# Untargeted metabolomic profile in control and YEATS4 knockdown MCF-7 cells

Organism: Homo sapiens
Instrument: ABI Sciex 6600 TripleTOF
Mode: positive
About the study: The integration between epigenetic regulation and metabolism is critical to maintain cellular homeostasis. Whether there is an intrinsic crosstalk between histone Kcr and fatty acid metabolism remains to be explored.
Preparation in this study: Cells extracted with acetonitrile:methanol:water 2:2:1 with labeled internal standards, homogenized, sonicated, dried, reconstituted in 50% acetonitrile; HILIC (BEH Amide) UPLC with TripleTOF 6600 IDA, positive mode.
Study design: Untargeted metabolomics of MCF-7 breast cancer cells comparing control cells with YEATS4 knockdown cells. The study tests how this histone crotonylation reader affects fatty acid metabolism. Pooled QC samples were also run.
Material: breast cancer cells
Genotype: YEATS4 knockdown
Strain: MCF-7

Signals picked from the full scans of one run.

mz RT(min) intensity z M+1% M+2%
389.103 2.75 1.8e3 - - -
626.441 2.76 9.2e3 1 53 -
452.329 2.76 9.1e3 - - -
388.242 2.76 5.0e3 - - -
704.553 2.76 4.2e3 - - -
494.078 2.76 3.4e3 - - -
198.158 2.76 3.2e3 - - -
315.184 2.76 2.5e3 - - -
295.120 2.76 2.3e3 - - -
600.358 2.77 6.2e3 1 50 -
709.103 2.77 4.1e3 - - -
656.097 2.77 3.9e3 - - -
500.298 2.77 3.3e3 - - -
603.091 2.77 3.3e3 - - -
446.074 2.77 2.6e3 - - -
448.069 2.77 2.0e3 - - -
707.102 2.77 1.9e3 - - -
495.086 2.77 1.9e3 - - -
578.440 2.78 4.7e3 1 35 19
339.304 2.78 4.5e3 - - -
438.315 2.78 3.1e3 - - -
555.416 2.78 2.3e3 - - -
316.258 2.78 1.9e3 - - -
175.093 2.78 1.9e3 - - -
598.411 2.79 1.5e4 1 39 -
198.155 2.79 2.6e3 - - -
184.080 2.79 2.6e3 - - -
226.090 2.80 3.0e3 - - -
442.369 2.80 2.6e3 - - -
182.160 2.80 1.8e3 - - -
87.046 2.81 1.5e4 - - -
554.309 2.81 3.0e3 1 52 -
310.213 2.81 1.9e3 - - -
759.602 2.81 1.6e3 - - -
574.343 2.82 1.3e4 1 37 11
478.347 2.82 8.6e3 1 36 -
568.360 2.82 6.3e3 - - -
518.344 2.82 5.4e3 - - -
331.216 2.82 5.0e3 - - -
494.837 2.82 3.7e3 1 32 -
704.390 2.82 3.4e3 1 28 -
398.163 2.82 3.4e3 1 25 -
345.233 2.82 2.7e3 - - -
528.332 2.82 2.2e3 - - -
224.074 2.82 2.1e3 - - -
570.377 2.82 2.0e3 1 49 -
502.143 2.82 2.0e3 - - -
539.411 2.82 1.9e3 - - -
721.618 2.82 1.7e3 - - -
502.316 2.83 1.1e4 1 31 -
83.012 2.84 3.6e3 - - -
318.313 2.84 3.6e3 - - -
572.326 2.84 3.0e3 1 41 -
476.331 2.84 1.8e3 1 29 -
758.603 2.85 2.5e3 - - -
416.353 2.85 2.2e3 1 33 -
311.270 2.85 2.0e3 1 21 -
719.598 2.85 1.6e3 - - -
158.122 2.86 1.6e4 - - -
303.185 2.86 1.5e4 1 17 5
204.130 2.86 1.2e4 - - -
166.078 2.86 9.5e3 - - -
600.355 2.86 4.7e3 1 33 -
186.118 2.86 3.2e3 - - -
316.297 2.86 2.2e3 - - -
506.342 2.86 2.0e3 1 33 -
626.356 2.86 1.8e3 - - -
86.099 2.86 1.7e3 - - -
624.534 2.86 1.6e3 - - -
354.158 2.87 7.2e3 - - -
231.121 2.87 4.3e3 1 18 -
388.242 2.87 3.9e3 1 31 -
259.117 2.87 2.6e3 - - -
504.328 2.87 2.2e3 - - -
537.366 2.87 1.9e3 - - -
130.069 2.88 2.9e3 1 17 -
599.530 2.88 1.9e3 1 38 -
464.335 2.88 1.9e3 1 27 -
245.195 2.89 9.0e3 - - -
414.312 2.89 4.7e3 - - -
462.317 2.89 3.9e3 1 31 -
546.309 2.89 2.7e3 1 25 -
566.455 2.89 2.2e3 1 46 -
649.545 2.89 1.8e3 1 45 -
450.317 2.89 1.8e3 1 34 -
574.340 2.91 1.1e4 1 32 -
287.153 2.91 9.9e3 1 14 5
203.146 2.91 7.0e3 - - -
400.296 2.91 6.7e3 1 24 -
600.338 2.91 4.6e3 - - -
625.545 2.91 3.2e3 - - -
554.308 2.91 2.9e3 - - -
566.449 2.91 2.4e3 1 41 -
627.559 2.91 1.5e3 1 55 -
466.311 2.92 4.9e3 1 24 -
623.527 2.92 4.5e3 - - -
478.313 2.92 3.7e3 1 37 -
329.163 2.92 3.6e3 - - -
575.526 2.93 5.4e3 1 37 -
493.398 2.93 4.6e3 - - -
